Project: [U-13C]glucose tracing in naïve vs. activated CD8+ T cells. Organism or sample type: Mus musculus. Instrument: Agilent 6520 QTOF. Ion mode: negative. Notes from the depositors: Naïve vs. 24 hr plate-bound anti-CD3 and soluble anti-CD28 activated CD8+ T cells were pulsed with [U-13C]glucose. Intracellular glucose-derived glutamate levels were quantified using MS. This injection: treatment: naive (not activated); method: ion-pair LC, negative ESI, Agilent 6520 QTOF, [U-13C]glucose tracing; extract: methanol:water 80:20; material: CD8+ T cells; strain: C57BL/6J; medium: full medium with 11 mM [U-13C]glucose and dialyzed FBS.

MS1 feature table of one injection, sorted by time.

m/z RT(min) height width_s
271.006 3.62 1.5e3 2
453.017 3.62 1.4e3 1
133.008 3.62 1.4e3 5
591.034 3.62 1.2e3 10
463.024 3.62 2.0e3 20
425.019 3.62 1.5e3 20
248.997 3.63 3.2e3 5
219.000 3.63 2.2e3 5
283.010 3.63 1.7e3 5
353.010 3.63 1.7e3 2
323.013 3.63 2.7e3 29
357.010 3.63 2.2e3 14
419.019 3.63 2.1e3 32
237.008 3.63 1.7e3 2
555.031 3.63 1.3e3 3
361.011 3.63 2.2e3 4
415.019 3.63 1.9e3 18
136.961 3.63 1.3e3 5
583.029 3.63 1.1e3 18
291.008 3.64 2.9e3 3
363.022 3.64 2.4e3 25
265.004 3.64 2.3e3 16
445.024 3.64 1.8e3 13
347.011 3.64 1.7e3 9
531.014 3.64 1.7e3 18
191.013 3.64 1.7e3 11
220.999 3.64 1.5e3 3
507.024 3.64 1.5e3 19
242.999 3.64 1.3e3 4
171.046 3.64 1.2e3 6
575.029 3.64 1.1e3 19
285.007 3.64 3.2e3 3
341.010 3.64 2.7e3 22
230.055 3.64 2.7e3 13
269.004 3.64 2.4e3 7
295.021 3.64 2.3e3 1
275.002 3.64 2.1e3 8
387.022 3.64 2.1e3 3
289.010 3.64 2.1e3 3
379.010 3.64 2.0e3 8
